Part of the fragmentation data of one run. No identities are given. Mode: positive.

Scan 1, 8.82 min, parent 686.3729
686.374:1.00;503.316:0.79;608.303:0.25;642.294:0.16;263.149:0.15;450.000:0.15;431.063:0.12;431.087:0.12;104.110:0.09;184.070:0.09;264.155:0.09;357.083:0.09;429.076:0.09;564.005:0.09;70.066:0.06;86.095:0.06;206.050:0.06;222.024:0.06;229.100:0.06;250.082:0.06;314.967:0.06;342.024:0.06;356.080:0.06;357.061:0.06;429.096:0.06;430.072:0.06;430.095:0.06;450.045:0.06

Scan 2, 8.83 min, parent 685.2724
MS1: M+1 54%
685.278:1.00;263.151:0.24;641.287:0.18;607.324:0.17;430.102:0.04;430.081:0.04;70.063:0.03;184.074:0.03;429.103:0.03;598.240:0.03;86.095:0.02;246.116:0.02;356.088:0.02;564.276:0.02;564.293:0.02;607.358:0.02;136.076:0.01;184.061:0.01;206.049:0.01;221.078:0.01;221.099:0.01;222.087:0.01;341.012:0.01;342.006:0.01;342.032:0.01;355.062:0.01;355.078:0.01;367.145:0.01

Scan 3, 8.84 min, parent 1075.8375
1075.833:1.00;184.064:0.01;1072.481:0.01;1072.619:0.01;1072.725:0.01;104.107:0.01;184.076:0.01;222.256:0.01;228.976:0.01;367.145:0.01;1048.930:0.01;1066.979:0.01;1072.596:0.01;1072.821:0.01;1072.863:0.01;1072.895:0.01;1072.932:0.01;1073.231:0.01;1073.820:0.01;1074.120:0.01;1074.262:0.01

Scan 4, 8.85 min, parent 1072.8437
1072.844:1.00;1069.721:0.03;1069.864:0.03;1069.602:0.02;1071.064:0.02

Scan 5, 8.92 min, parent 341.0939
86.100:1.00;184.064:1.00;98.983:0.50;109.021:0.50;127.043:0.50;152.062:0.50;262.939:0.50;263.938:0.50;84.075:0.25;87.097:0.25;91.049:0.25;98.988:0.25;124.990:0.25;185.070:0.25;185.086:0.25;186.077:0.25;207.009:0.25;224.886:0.25;224.907:0.25;229.038:0.25;242.903:0.25;247.045:0.25;265.060:0.25;281.939:0.25;282.893:0.25;323.002:0.25

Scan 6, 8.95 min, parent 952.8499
952.851:1.00;934.870:0.04;184.070:0.03;619.322:0.03;854.972:0.03;934.724:0.03;934.917:0.03;944.044:0.03;949.549:0.03;949.592:0.03;136.082:0.02;184.076:0.02;206.052:0.02;316.175:0.02;367.139:0.02;373.187:0.02;756.932:0.02;761.924:0.02;785.800:0.02;949.618:0.02;949.717:0.02;949.795:0.02;949.960:0.02;950.021:0.02;950.047:0.02;950.099:0.02;950.216:0.02;950.423:0.02

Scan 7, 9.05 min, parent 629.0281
531.068:1.00;104.107:0.86;374.004:0.86;389.134:0.86;433.081:0.67;513.037:0.67;531.087:0.67;70.063:0.52;347.998:0.52;427.955:0.52;453.970:0.52;471.987:0.52;513.066:0.52;129.107:0.33;184.066:0.33;206.048:0.33;374.023:0.33;411.124:0.33;453.982:0.33;512.941:0.33;530.996:0.33;531.107:0.33;629.021:0.33;111.072:0.19;120.086:0.19;136.070:0.19;184.080:0.19;187.145:0.19

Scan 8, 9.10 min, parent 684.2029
429.099:1.00;221.080:0.49;684.206:0.33;184.078:0.25;355.080:0.25;86.098:0.20;341.011:0.20;341.032:0.20;675.369:0.20;70.061:0.13;70.070:0.13;206.060:0.13;221.095:0.13;222.028:0.13;355.099:0.13;400.984:0.13;489.061:0.13;640.272:0.13;640.347:0.13;60.040:0.07;73.044:0.07;84.043:0.07;84.076:0.07;104.106:0.07;585.885:0.07;585.997:0.07;602.663:0.07;620.340:0.07

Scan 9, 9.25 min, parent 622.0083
70.066:1.00;206.058:0.39;222.032:0.39;229.100:0.39;360.132:0.39;508.002:0.39;539.985:0.39;72.076:0.22;84.040:0.22;86.093:0.22;106.047:0.22;184.066:0.22;185.071:0.22;195.068:0.22;201.098:0.22;206.042:0.22;230.094:0.22;347.993:0.22;410.025:0.22;429.929:0.22;442.289:0.22;477.965:0.22;487.915:0.22;506.948:0.22;507.964:0.22;515.284:0.22;517.768:0.22;523.903:0.22

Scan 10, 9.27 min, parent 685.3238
641.293:1.00;263.146:0.97;607.312:0.77;598.242:0.19;598.266:0.13;564.268:0.10;430.092:0.05;683.144:0.04;70.066:0.04;246.116:0.04;246.131:0.04;356.095:0.04

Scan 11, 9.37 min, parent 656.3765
647.352:1.00;647.853:0.15;175.125:0.08;569.306:0.07

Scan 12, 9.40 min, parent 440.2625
46.067:1.00;206.054:1.00;272.201:1.00;72.085:0.64;104.104:0.64;213.115:0.64;238.873:0.64;239.161:0.64;272.183:0.64;341.971:0.64;352.107:0.64;366.162:0.64;423.166:0.64;45.032:0.36;70.061:0.36;72.076:0.36;86.062:0.36;103.084:0.36;104.110:0.36;128.955:0.36;133.081:0.36;146.978:0.36;175.112:0.36;175.131:0.36;182.075:0.36;184.068:0.36;184.087:0.36;198.106:0.36

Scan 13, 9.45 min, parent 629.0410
389.122:1.00;531.038:0.78;531.090:0.78;70.069:0.61;104.105:0.61;184.072:0.61;433.078:0.61;86.092:0.39;206.058:0.39;348.014:0.39;389.158:0.39;453.973:0.39;472.011:0.39;513.052:0.39;574.768:0.39;104.052:0.22;126.058:0.22;129.097:0.22;184.058:0.22;221.117:0.22;222.023:0.22;371.113:0.22;373.996:0.22;389.084:0.22;389.133:0.22;411.090:0.22;471.950:0.22;485.224:0.22

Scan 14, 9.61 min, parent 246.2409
100.076:1.00;58.064:0.67;46.063:0.33;84.075:0.33;84.091:0.33;85.025:0.33;100.068:0.33;112.111:0.33;117.101:0.33;174.086:0.33

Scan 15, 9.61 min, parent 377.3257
377.043:1.00

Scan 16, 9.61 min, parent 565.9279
104.106:1.00;206.062:0.67;390.879:0.67;467.969:0.67;467.993:0.67;184.070:0.33;347.983:0.33;348.004:0.33;467.948:0.33

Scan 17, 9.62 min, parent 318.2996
83.062:1.00;95.060:0.50;110.064:0.50;112.084:0.50;172.117:0.50;189.132:0.50;259.129:0.50;270.272:0.50;301.189:0.50;301.207:0.50

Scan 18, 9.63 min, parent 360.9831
84.082:1.00;104.104:1.00;116.055:1.00;184.070:1.00;282.834:1.00;72.078:0.50;101.022:0.50;116.046:0.50;126.055:0.50;142.946:0.50;146.975:0.50;164.917:0.50;164.928:0.50;186.066:0.50;200.921:0.50;206.068:0.50;252.095:0.50;316.110:0.50

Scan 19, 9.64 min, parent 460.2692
119.090:1.00;135.074:0.54;206.052:0.36;281.132:0.36;355.083:0.36;89.055:0.18;168.975:0.18;184.070:0.18;355.064:0.18;415.220:0.18

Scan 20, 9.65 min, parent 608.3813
133.087:1.00;133.078:0.49;86.095:0.32;89.057:0.32;138.051:0.32;204.094:0.32;591.357:0.32;136.067:0.17;138.058:0.17;144.064:0.17;162.951:0.17;168.065:0.17;177.114:0.17;186.066:0.17;186.085:0.17;204.070:0.17;439.942:0.17;459.279:0.17;512.751:0.17;552.352:0.17;572.722:0.17;591.405:0.17

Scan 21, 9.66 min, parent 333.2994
98.980:1.00;136.062:1.00;150.061:1.00;186.907:1.00;201.106:1.00;208.030:1.00;243.120:1.00

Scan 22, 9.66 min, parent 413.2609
413.276:1.00

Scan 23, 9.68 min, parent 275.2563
72.075:1.00;128.955:0.50

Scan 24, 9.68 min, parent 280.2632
150.026:1.00;149.021:0.75;216.125:0.25

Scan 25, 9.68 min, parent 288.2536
288.222:1.00;288.236:0.50

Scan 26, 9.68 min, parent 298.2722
193.114:1.00;136.056:0.70;239.107:0.70;178.095:0.42;88.023:0.28;89.023:0.28;166.094:0.28;166.105:0.28;116.042:0.14;116.057:0.14;119.035:0.14;131.043:0.14;133.071:0.14;150.104:0.14;165.085:0.14;194.098:0.14;195.113:0.14;257.251:0.14

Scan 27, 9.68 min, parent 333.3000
123.052:1.00;98.979:0.50;164.923:0.50;201.100:0.50;250.869:0.50

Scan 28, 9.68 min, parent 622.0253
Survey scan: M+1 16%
622.031:1.00;540.024:0.03;620.081:0.03;206.044:0.01;525.902:0.01;540.001:0.01;585.882:0.01;603.837:0.01

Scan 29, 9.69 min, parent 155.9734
110.073:1.00;83.059:0.86;93.046:0.69;82.053:0.18;81.045:0.15;56.053:0.09;68.051:0.06;95.064:0.06

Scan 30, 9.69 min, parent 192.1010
100.024:1.00;58.991:0.50;88.038:0.50;58.998:0.25;82.049:0.25;83.062:0.25;86.990:0.25;93.042:0.25;110.066:0.25;121.089:0.25;133.068:0.25;146.026:0.25;150.078:0.25

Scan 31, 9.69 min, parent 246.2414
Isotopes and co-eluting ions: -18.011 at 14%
88.075:1.00;117.096:1.00;175.098:1.00;228.216:1.00;228.235:1.00

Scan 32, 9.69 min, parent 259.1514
46.062:1.00;57.073:1.00;95.078:1.00;98.980:1.00;101.056:1.00;111.038:1.00;171.988:1.00

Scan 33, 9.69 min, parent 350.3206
89.061:1.00;46.064:0.33;133.086:0.33;151.102:0.33

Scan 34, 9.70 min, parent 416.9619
116.057:1.00;129.137:1.00

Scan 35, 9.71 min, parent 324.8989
46.062:1.00;97.024:0.50;206.056:0.50

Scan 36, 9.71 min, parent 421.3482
59.060:1.00

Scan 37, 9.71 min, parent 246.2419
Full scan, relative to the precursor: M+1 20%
88.080:1.00;41.038:0.50;84.079:0.50;106.081:0.50;228.222:0.50

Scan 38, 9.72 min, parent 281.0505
149.023:1.00;162.947:1.00;88.014:0.50;88.023:0.50;150.016:0.50

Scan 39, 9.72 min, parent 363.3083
88.023:1.00;89.060:0.50

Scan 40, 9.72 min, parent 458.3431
356.944:1.00

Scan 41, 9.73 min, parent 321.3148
321.237:1.00

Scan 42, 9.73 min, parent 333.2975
136.062:1.00

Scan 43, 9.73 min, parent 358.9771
116.049:1.00;184.078:1.00;128.947:0.50;164.924:0.50;184.061:0.50;185.090:0.50;322.874:0.50

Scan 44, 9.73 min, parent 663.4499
663.445:1.00;551.322:0.67;607.364:0.67;607.413:0.67;495.252:0.33;551.289:0.33;551.345:0.33

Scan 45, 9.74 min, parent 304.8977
121.103:1.00;116.054:0.50;146.980:0.50;184.070:0.50

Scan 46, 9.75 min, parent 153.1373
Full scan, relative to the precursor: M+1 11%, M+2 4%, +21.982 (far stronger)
124.106:1.00

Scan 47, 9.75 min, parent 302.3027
302.303:1.00;274.267:0.50

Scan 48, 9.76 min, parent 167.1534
69.046:1.00;96.069:1.00;107.064:1.00;65.039:0.52;80.043:0.52;88.035:0.52;91.059:0.52;94.064:0.52;104.058:0.52;109.077:0.52;110.083:0.52;121.071:0.52;121.084:0.52;122.056:0.52;124.078:0.52;139.110:0.52;152.121:0.52

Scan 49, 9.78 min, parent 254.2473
67.056:1.00;43.016:0.52;45.030:0.52;57.068:0.52;59.050:0.52;81.073:0.52;95.079:0.52;139.102:0.52

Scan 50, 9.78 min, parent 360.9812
116.052:1.00;129.022:1.00;59.989:0.52;72.079:0.52;88.014:0.52;116.060:0.52;191.073:0.52;206.056:0.52;324.884:0.52

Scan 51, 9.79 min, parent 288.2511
288.248:1.00;46.066:0.50;81.068:0.50;88.077:0.50;270.251:0.50

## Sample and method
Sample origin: Homo sapiens
Acquired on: ABI Sciex 6600 TripleTOF
Sample: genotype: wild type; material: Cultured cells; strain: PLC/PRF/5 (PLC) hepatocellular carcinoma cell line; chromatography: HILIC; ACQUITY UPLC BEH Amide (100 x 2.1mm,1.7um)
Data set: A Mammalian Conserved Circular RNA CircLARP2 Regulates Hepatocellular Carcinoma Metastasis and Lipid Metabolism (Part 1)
